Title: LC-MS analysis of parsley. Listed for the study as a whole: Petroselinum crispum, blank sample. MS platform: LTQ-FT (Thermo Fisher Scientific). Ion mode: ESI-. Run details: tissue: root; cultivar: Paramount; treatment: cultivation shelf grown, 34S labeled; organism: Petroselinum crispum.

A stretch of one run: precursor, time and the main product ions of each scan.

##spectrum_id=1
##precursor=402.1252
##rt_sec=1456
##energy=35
Peak m/z              relative abundance
===========================================
139.0292              100
140.0243              5
155.9482              7
176.8767              8
209.8802              10
222.1627              21
234.2080              10
264.1132              34
271.0875              9
285.9014              32
297.1793              16
303.1499              17
303.9868              16
305.1060              16
318.0963              18
336.8700              5
356.1115              78
358.1923              47
359.0838              11
374.1024              16
384.0994              72
385.0122              25
//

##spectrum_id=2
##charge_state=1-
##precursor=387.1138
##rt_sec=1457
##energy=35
Peak m/z              relative abundance
===========================================
340.3429              11
341.1733              100
//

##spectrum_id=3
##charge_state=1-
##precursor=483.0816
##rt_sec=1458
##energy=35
Peak m/z              relative abundance
===========================================
153.0310              3
197.0520              12
233.1555              6
267.0058              5
284.1637              8
323.0868              8
325.2302              5
326.1037              4
351.3021              7
354.1555              10
359.2282              28
367.1356              5
369.2766              65
395.2975              6
403.2152              31
413.2510              73
421.1648              8
437.1837              3
438.1132              4
439.2141              100
447.2412              7
465.2482              20
//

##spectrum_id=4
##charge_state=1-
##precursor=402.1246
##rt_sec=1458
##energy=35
Peak m/z              relative abundance
===========================================
138.8760              54
139.9268              59
174.1479              19
215.9281              15
220.1376              29
231.8961              54
256.2106              62
258.8726              13
271.1457              10
299.3030              17
310.0273              11
317.0840              12
330.3072              33
339.9666              40
355.9375              90
358.2048              56
364.2940              15
366.3297              34
383.1226              100
383.8961              48
384.7929              57
393.1976              67
//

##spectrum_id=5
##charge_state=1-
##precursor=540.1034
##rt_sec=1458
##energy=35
Peak m/z              relative abundance
===========================================
254.1888              16
255.0251              12
324.0493              10
342.1847              22
375.2629              16
376.2344              20
383.2301              9
384.2291              13
411.1015              12
412.1464              31
427.2346              11
435.1667              7
436.2157              7
452.6990              7
453.3204              25
466.0920              9
470.3835              12
471.3436              84
487.2521              24
505.3162              70
522.1103              12
523.2361              100
//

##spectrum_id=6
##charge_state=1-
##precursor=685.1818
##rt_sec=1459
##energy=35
Peak m/z              relative abundance
===========================================
217.1244              4
303.0216              13
304.0736              6
321.0510              11
345.0090              9
346.0132              2
363.1450              7
363.8814              3
479.1449              2
498.0339              4
521.1950              17
522.1451              16
539.1838              7
540.2563              9
581.1955              13
582.3055              11
612.8767              3
625.1791              28
626.2900              28
644.3260              3
667.2897              93
668.2020              100
//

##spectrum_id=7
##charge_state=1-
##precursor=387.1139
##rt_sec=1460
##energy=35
Peak m/z              relative abundance
===========================================
341.0663              100
//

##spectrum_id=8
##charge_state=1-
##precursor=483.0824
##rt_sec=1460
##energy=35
Peak m/z              relative abundance
===========================================
197.0004              9
233.0977              4
240.2103              3
265.8802              3
267.0258              5
284.0222              14
325.2058              6
326.0337              3
344.2234              4
351.3425              4
354.1255              12
359.2437              27
369.2044              67
395.1754              8
403.1864              24
413.1910              68
414.2682              3
421.1709              6
438.2516              5
439.1568              100
447.1071              7
465.1320              21
//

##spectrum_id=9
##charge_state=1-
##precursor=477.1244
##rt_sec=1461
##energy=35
Peak m/z              relative abundance
===========================================
139.0564              8
156.9350              24
161.0701              13
175.0254              16
201.0775              7
217.0569              25
275.1956              6
277.1295              36
278.1112              5
283.0398              6
287.1256              15
301.1498              16
319.1431              30
337.1138              100
338.1835              18
415.1971              8
416.4833              5
417.1893              18
427.1011              7
445.2702              7
459.2559              40
460.2301              11
//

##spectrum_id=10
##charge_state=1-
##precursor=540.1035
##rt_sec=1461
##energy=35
Peak m/z              relative abundance
===========================================
323.2309              8
324.1519              11
341.1171              10
342.1743              16
375.1484              19
376.1868              24
383.2427              8
384.2300              11
404.0623              8
411.0814              22
412.1584              29
427.2973              9
443.2679              9
453.2521              42
470.3964              25
471.3284              100
487.2532              25
495.1736              8
504.2266              10
505.2728              61
522.2905              22
523.2080              88
//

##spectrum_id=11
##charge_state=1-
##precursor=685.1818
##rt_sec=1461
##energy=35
Peak m/z              relative abundance
===========================================
303.0736              3
345.9988              3
362.9674              4
419.1694              2
438.2908              2
521.1367              2
522.1080              18
539.8415              9
580.8427              7
582.2147              13
626.2825              24
667.1452              16
668.2089              100
//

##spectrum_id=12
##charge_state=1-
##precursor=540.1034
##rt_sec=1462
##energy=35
Peak m/z              relative abundance
===========================================
197.2455              8
255.1191              8
324.1263              10
341.2839              9
342.2671              24
360.0613              7
375.1411              6
376.1605              26
384.2269              23
411.0732              14
412.0732              16
427.1983              11
440.2903              7
453.3804              42
466.2198              10
470.2708              11
471.2444              100
487.1771              25
495.2114              9
505.2924              57
522.2639              7
523.1237              90
//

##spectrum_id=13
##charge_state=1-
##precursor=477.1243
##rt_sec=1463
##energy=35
Peak m/z              relative abundance
===========================================
138.9858              7
157.0415              19
160.9347              8
170.9650              6
174.9575              22
199.0845              6
200.9797              7
217.0903              25
259.1358              7
277.0470              48
283.0333              8
287.1632              20
301.2021              21
319.1538              29
337.1403              100
338.1403              15
415.2459              8
417.1806              14
427.2492              9
441.2791              7
459.1651              39
460.2461              10
//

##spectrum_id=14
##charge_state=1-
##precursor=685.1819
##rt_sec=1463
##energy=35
Peak m/z              relative abundance
===========================================
216.9522              11
303.1529              6
304.3049              2
321.1518              8
322.2968              3
345.1362              4
346.3691              4
363.1562              3
509.2674              3
521.2579              19
522.3190              20
538.3972              2
539.1509              6
540.1970              5
581.3213              15
582.3747              21
625.3190              17
626.2197              12
667.2083              73
668.2963              100
//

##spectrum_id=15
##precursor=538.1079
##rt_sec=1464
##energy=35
Peak m/z              relative abundance
===========================================
197.1106              8
254.0908              17
323.1776              31
339.6674              8
341.2672              53
357.2150              8
373.1891              23
375.1876              18
383.2091              17
409.0178              59
417.1365              8
426.3871              16
437.2562              13
451.4585              8
452.2984              48
458.3046              10
470.2064              96
484.0645              15
486.3201              15
502.2634              36
504.2841              50
520.2526              100
//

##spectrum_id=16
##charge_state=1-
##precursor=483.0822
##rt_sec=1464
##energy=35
Peak m/z              relative abundance
===========================================
197.0056              10
233.0971              5
267.1343              5
284.0756              17
325.2524              4
351.2791              4
354.1559              14
359.2473              21
360.3002              5
369.2273              52
370.2844              12
395.2108              6
403.1373              23
404.1343              8
413.1607              72
414.2824              13
421.2348              5
439.1438              100
440.2484              18
447.0949              6
465.1088              23
466.1614              4
//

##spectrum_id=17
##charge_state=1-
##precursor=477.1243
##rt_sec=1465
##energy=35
Peak m/z              relative abundance
===========================================
156.8905              24
158.9524              5
160.9657              15
174.9908              14
201.0810              10
217.0655              23
259.0424              9
275.1779              7
277.1931              43
283.2145              6
287.1365              15
301.1108              29
319.1769              37
337.1232              100
338.1715              21
417.1321              25
418.1314              6
427.2640              7
442.2133              11
445.3824              8
459.1803              38
460.1988              9
//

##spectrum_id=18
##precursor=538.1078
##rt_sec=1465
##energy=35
Peak m/z              relative abundance
===========================================
197.0160              7
254.1206              20
272.0448              6
323.1854              10
341.2680              29
373.2095              20
375.1719              23
383.2518              7
409.2649              18
426.3318              11
433.3130              5
437.2567              9
451.3501              5
452.2895              34
458.1548              5
463.1087              6
470.3123              100
484.1838              13
486.3280              12
502.1828              45
504.1472              23
520.2379              89
//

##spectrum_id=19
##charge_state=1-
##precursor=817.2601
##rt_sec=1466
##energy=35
Peak m/z              relative abundance
===========================================
388.6896              17
437.3953              40
507.8677              60
521.4467              100
639.3555              22
645.3106              25
686.1229              37
688.4102              42
759.0527              13
799.4892              25
//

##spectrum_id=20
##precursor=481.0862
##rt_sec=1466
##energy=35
Peak m/z              relative abundance
===========================================
179.0013              3
197.0539              12
231.1136              5
265.0039              3
284.0708              10
323.1218              7
325.1866              8
333.8942              3
351.2836              7
352.1395              11
357.2216              9
359.2048              12
365.0578              12
369.2438              59
383.1054              4
395.0626              8
401.1115              11
403.2682              16
413.1712              63
419.1810              10
437.2162              100
463.1544              24
//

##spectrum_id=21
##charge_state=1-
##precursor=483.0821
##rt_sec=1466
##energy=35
Peak m/z              relative abundance
===========================================
197.0314              12
233.1082              7
267.0411              7
284.0993              14
323.2183              6
325.3038              5
354.1074              12
359.2305              19
360.2829              5
369.2085              59
370.1792              15
395.1654              6
403.1372              26
404.2556              6
413.1765              78
414.2800              15
421.1739              5
439.1832              100
440.2757              18
447.0902              8
465.1139              22
466.1649              4
//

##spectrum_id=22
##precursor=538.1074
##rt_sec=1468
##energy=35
Peak m/z              relative abundance
===========================================
179.1000              6
254.1899              15
272.1265              8
321.9721              9
323.1566              13
341.2232              31
359.2963              6
373.2434              20
375.2336              18
383.2859              9
395.2281              6
408.2951              6
409.1714              29
437.2078              15
452.2872              37
460.2244              7
470.2560              94
484.0933              8
486.1729              15
502.2784              36
504.2527              30
520.1478              100
//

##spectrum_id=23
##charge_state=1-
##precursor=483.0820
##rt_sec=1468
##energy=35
Peak m/z              relative abundance
===========================================
197.0190              9
233.1042              5
240.1360              4
267.1902              4
284.1689              13
325.4024              4
354.0546              12
359.2231              19
360.1903              5
369.2221              56
370.2318              11
395.2099              6
403.1656              25
404.1540              5
413.2058              74
414.2899              14
421.0932              6
439.1604              100
440.1347              18
447.1013              5
465.0439              22
466.1252              4
//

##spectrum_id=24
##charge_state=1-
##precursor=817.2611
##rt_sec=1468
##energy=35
Peak m/z              relative abundance
===========================================
402.4192              30
686.5373              83
733.2025              100
735.3654              29
774.1795              43
799.0329              85
//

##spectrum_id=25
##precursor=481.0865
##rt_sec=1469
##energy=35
Peak m/z              relative abundance
===========================================
179.0259              3
197.0854              13
231.0919              4
265.0813              6
284.1557              10
323.2749              4
325.2264              7
334.1368              4
344.0920              6
351.3190              6
352.1585              9
357.2262              9
359.2734              12
365.1914              3
369.2391              72
395.0716              5
401.1871              14
403.2541              14
413.2043              77
419.1603              5
437.1801              100
463.1058              24
//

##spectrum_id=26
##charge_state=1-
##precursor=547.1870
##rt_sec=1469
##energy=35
Peak m/z              relative abundance
===========================================
247.2354              4
371.2147              2
427.1545              16
455.2043              8
456.9712              4
458.6703              8
485.1535              18
501.0794              100
503.0851              38
504.2899              6
509.2081              27
529.3172              11
//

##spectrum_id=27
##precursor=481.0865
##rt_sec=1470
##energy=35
Peak m/z              relative abundance
===========================================
179.0361              4
197.1339              9
230.9346              3
240.1664              5
265.0072              4
283.9194              11
323.2883              4
325.1322              6
351.3260              7
352.2229              7
357.2228              18
359.1852              10
369.1758              65
383.1876              3
395.2749              8
401.2007              12
403.1203              17
413.1975              65
419.0899              4
437.1736              100
445.2385              3
463.1280              22
//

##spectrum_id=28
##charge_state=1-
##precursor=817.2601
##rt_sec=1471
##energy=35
Peak m/z              relative abundance
===========================================
391.1065              68
465.6601              13
475.0259              32
593.4112              20
611.1490              16
685.7073              23
772.4471              10
773.1503              8
794.9205              21
795.5399              100
//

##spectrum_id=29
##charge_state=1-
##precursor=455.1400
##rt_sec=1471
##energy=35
Peak m/z              relative abundance
===========================================
156.9629              2
174.9669              4
254.2307              3
305.3346              3
331.3113              4
339.2931              3
341.2635              100
342.0835              3
356.8378              3
359.2173              6
394.2907              2
397.1532              8
411.0990              21
413.2534              25
439.3456              10
//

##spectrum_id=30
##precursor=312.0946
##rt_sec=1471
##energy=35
Peak m/z              relative abundance
===========================================
133.9488              47
265.2810              3
266.0359              100
268.1431              4
275.0547              2
//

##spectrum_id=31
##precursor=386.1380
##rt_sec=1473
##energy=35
Peak m/z              relative abundance
===========================================
339.3250              8
340.2609              100
//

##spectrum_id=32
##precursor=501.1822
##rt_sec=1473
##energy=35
Peak m/z              relative abundance
===========================================
160.9398              82
268.1413              19
272.1465              20
275.2725              22
291.2985              28
296.6981              20
310.1168              25
339.1862              71
341.9333              31
343.0676              28
349.9138              27
360.6748              31
367.0278              31
369.2664              33
383.3080              75
385.1856              23
406.0750              54
428.9839              45
439.3255              20
455.2895              100
470.4795              23
483.4730              64
//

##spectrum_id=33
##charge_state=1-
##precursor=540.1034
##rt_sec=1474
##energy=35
Peak m/z              relative abundance
===========================================
254.2809              8
323.0118              7
324.0391              7
325.2491              7
340.9641              11
342.2025              12
343.2248              26
359.2513              6
375.2995              8
377.2540              36
385.2430              10
397.0757              14
412.4763              7
418.3345              6
454.2057              49
471.2401              15
472.3226              100
488.1633              42
505.5405              20
506.3818              41
522.6401              8
524.1370              89
//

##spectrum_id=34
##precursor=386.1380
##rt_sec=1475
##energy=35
Peak m/z              relative abundance
===========================================
340.2679              100
//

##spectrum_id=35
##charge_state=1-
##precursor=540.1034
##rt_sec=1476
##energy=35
Peak m/z              relative abundance
===========================================
197.0787              8
325.1432              6
342.2422              8
343.3306              8
346.1767              6
377.2266              14
384.1403              10
385.1928              16
397.2264              6
412.1406              9
413.2512              14
418.4874              7
427.2471              6
454.2417              39
462.1017              7
472.1443              100
488.2039              18
505.4094              27
506.2872              42
522.1799              10
523.3964              26
524.1974              86
//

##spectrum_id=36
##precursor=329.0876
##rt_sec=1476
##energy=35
Peak m/z              relative abundance
===========================================
100.9878              10
112.9800              15
122.0510              5
122.9274              46
149.0319              6
158.9115              3
160.9694              100
178.8158              4
236.8665              3
266.9949              3
281.9696              3
283.1461              20
285.1024              30
297.3107              2
//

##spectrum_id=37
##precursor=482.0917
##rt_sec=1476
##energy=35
Peak m/z              relative abundance
===========================================
197.0377              13
265.0951              7
284.1153              10
325.3078              6
344.2588              5
351.3696              5
352.0915              6
357.2257              7
359.1362              8
369.2534              69
370.2330              24
394.1875              7
395.2480              7
401.1758              13
402.2154              10
403.2590              13
413.2380              84
414.2370              37
437.1467              100
438.1491              43
463.1200              31
464.2002              13
//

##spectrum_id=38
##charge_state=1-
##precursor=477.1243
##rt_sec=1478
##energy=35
Peak m/z              relative abundance
===========================================
139.0816              4
148.9383              3
157.0034              22
159.0119              6
161.1302              10
171.1129              5
174.9632              18
181.1557              3
198.9848              5
201.0369              11
202.7729              5
216.9643              15
277.0294              58
287.2871              5
301.1793              19
319.2528              19
337.2413              100
417.1487              19
427.1593              6
441.2014              5
445.1386              12
459.2088              36
//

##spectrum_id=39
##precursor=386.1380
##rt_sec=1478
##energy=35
Peak m/z              relative abundance
===========================================
339.4215              15
340.2628              100
//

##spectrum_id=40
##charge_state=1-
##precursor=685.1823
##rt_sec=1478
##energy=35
Peak m/z              relative abundance
===========================================
303.0697              5
321.1792              5
345.1658              4
521.2171              14
539.0982              7
581.3009              10
593.2017              3
625.2261              11
667.2683              100
//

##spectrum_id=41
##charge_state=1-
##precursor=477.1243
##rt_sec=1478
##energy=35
Peak m/z              relative abundance
===========================================
138.9790              10
157.9690              15
161.0706              12
174.9340              10
217.0390              13
277.1801              21
278.1638              25
284.0632              14
288.2759              13
319.0898              15
320.1963              25
337.1083              64
338.1523              100
339.2266              20
357.0780              10
369.2938              38
401.2069              25
413.3296              23
435.2609              39
442.0988              11
460.2905              63
461.1454              15
//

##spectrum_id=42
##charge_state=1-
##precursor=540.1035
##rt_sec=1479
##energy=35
Peak m/z              relative abundance
===========================================
197.0179              7
324.1262              12
342.1411              7
343.1953              15
376.1786              20
377.2473              18
384.2184              7
385.3064              16
411.1631              7
412.1019              8
413.2247              19
453.1597              9
454.2555              35
462.3356              8
471.3005              28
472.3535              100
487.3497              7
488.2345              22
505.2054              21
506.2529              48
523.2517              27
524.2823              67
//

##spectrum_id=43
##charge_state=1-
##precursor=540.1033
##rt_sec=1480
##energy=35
Peak m/z              relative abundance
===========================================
197.0311              6
254.2150              14
272.2332              6
323.1284              11
341.1913              37
359.3165              4
375.1609              35
383.2588              14
395.1981              7
411.2353              26
426.3041              8
435.2643              6
439.2455              11
442.1308              8
452.3086              43
453.2342              4
460.2928              4
465.1720              7
470.2148              100
486.2352              29
504.2466              65
522.1770              97
//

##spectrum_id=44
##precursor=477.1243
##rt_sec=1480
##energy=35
Peak m/z              relative abundance
===========================================
139.0120              7
156.9925              10
160.9904              13
172.9810              6
174.9903              20
181.1229              4
201.0985              6
217.0330              13
219.2455              4
259.1561              3
275.1268              7
277.1139              46
283.3034              4
287.1879              11
301.3156              20
319.1968              23
337.1620              100
409.2163              5
417.1400              20
427.3159              7
441.2440              4
459.2135              46
//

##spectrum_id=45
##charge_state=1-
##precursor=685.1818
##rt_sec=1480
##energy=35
Peak m/z              relative abundance
===========================================
303.0451              2
321.1420              4
344.9926              3
521.2513              16
538.6277              3
539.2635              10
581.3625              16
593.1523              8
625.2557              9
667.2639              100
//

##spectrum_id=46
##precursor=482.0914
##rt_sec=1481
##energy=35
Peak m/z              relative abundance
===========================================
197.1177              15
231.0732              6
233.0756              5
265.0526              4
284.0930              18
325.2955              4
352.0713              13
357.1439              12
359.2640              9
369.2325              59
370.3048              16
395.1995              5
401.1649              15
402.4916              6
403.1084              11
413.2285              82
414.2282              25
419.1717              6
437.1578              100
438.1840              25
463.1267              27
464.1969              7
//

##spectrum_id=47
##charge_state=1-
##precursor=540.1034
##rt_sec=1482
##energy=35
Peak m/z              relative abundance
===========================================
196.8849              7
254.1896              17
272.1389              4
323.1757              15
324.1577              7
341.2256              26
375.2332              32
383.0828              18
395.1619              8
403.1218              5
408.3168              4
411.2204              26
426.1714              9
439.1782              7
442.3434              5
452.2384              39
460.1201              6
465.1542              8
470.2570              100
486.1367              23
504.2593              64
522.1450              96
//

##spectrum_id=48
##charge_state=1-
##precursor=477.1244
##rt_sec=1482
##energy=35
Peak m/z              relative abundance
===========================================
139.0653              7
157.0120              21
159.0224              4
160.8153              7
175.0618              18
199.1914              6
201.1422              7
217.0533              26
257.0568              6
259.0938              4
277.1201              39
283.0216              5
287.0735              17
301.0889              18
319.1976              26
337.1735              100
415.1336              5
417.1963              24
427.1560              5
440.9496              4
445.1530              8
459.2310              40
//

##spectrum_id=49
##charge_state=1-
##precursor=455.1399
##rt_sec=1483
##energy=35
Peak m/z              relative abundance
===========================================
303.3375              3
334.2099              5
339.2452              100
379.1960              7
409.1075              23
411.3203              2
437.3761              2
//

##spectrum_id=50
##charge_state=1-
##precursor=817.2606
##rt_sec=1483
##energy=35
Peak m/z              relative abundance
===========================================
478.1713              20
509.2183              17
625.8947              65
656.2188              100
722.3226              28
734.4381              70
737.9774              56
800.2576              61
//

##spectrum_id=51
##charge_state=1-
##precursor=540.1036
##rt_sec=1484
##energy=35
Peak m/z              relative abundance
===========================================
197.0643              7
254.0922              14
272.1292              7
323.1594              14
324.1363              5
341.2033              26
375.2248              31
383.2808              12
393.0098              4
395.0901              7
408.2958              5
411.1241              25
426.3287              6
435.1208              5
439.2377              8
452.1907              41
460.2008              8
465.2554              9
470.2441              100
486.1317              24
504.1921              49
522.1409              97
//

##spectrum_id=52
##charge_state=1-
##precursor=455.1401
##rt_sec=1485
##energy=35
Peak m/z              relative abundance
===========================================
339.2676              100
409.1400              18
411.2975              3
437.3410              3
//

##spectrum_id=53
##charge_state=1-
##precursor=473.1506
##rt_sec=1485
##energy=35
Peak m/z              relative abundance
===========================================
132.9528              17
141.0865              3
229.2732              3
257.0160              9
296.2496              6
339.1880              5
340.2498              6
357.0900              7
381.2637              8
382.3349              10
384.9991              7
400.9406              5
427.1630              29
453.1579              8
454.4427              9
455.1956              100
//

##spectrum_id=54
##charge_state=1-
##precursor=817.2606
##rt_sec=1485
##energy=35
Peak m/z              relative abundance
===========================================
362.2519              50
377.0483              32
477.3058              50
578.4273              28
734.4100              13
752.3805              59
774.6266              14
786.2361              50
799.9464              100
//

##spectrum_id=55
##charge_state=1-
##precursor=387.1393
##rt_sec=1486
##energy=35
Peak m/z              relative abundance
===========================================
339.1702              8
341.1936              100
//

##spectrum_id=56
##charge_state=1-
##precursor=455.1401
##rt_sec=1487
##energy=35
Peak m/z              relative abundance
===========================================
339.2211              100
409.2420              10
411.3541              2
//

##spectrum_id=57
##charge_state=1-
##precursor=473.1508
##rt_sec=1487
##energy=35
Peak m/z              relative abundance
===========================================
133.0355              26
196.9310              2
201.0889              2
251.0876              5
300.1592              4
321.0965              7
337.2886              2
341.2328              3
349.0367              4
351.1410              9
381.1800              21
383.0199              17
401.2318              8
411.4315              11
412.3340              5
427.2467              9
453.2019              3
455.2225              100
//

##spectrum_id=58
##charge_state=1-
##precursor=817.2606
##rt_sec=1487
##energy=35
Peak m/z              relative abundance
===========================================
387.9915              39
440.7601              36
476.9448              74
477.9961              22
562.4376              14
770.7646              13
772.0465              40
800.1905              100
803.5494              18
//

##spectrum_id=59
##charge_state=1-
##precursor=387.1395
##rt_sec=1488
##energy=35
Peak m/z              relative abundance
===========================================
339.2225              9
341.1994              100
//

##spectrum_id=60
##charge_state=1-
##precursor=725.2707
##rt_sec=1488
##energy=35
Peak m/z              relative abundance
===========================================
246.9343              16
369.3524              5
384.1469              8
385.1014              20
442.8737              7
446.0142              16
517.3025              5
555.4219              6
574.8248              5
585.1771              4
593.0014              8
593.6248              6
608.9178              12
626.2129              8
669.6219              9
704.4662              79
705.3538              100
//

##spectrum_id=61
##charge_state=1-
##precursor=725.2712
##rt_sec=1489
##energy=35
Peak m/z              relative abundance
===========================================
383.2137              6
384.0988              6
489.5631              2
499.1788              5
516.4086              2
704.3295              26
705.3983              100
//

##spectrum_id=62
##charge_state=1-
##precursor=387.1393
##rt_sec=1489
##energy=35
Peak m/z              relative abundance
===========================================
339.2106              15
341.1114              100
//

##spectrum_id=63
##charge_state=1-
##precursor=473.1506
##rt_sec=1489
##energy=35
Peak m/z              relative abundance
===========================================
133.1523              8
324.3604              7
344.0368              6
381.2034              25
383.0924              8
386.0595              4
400.9797              13
427.2189              27
430.2675              4
453.1383              10
455.3546              100
//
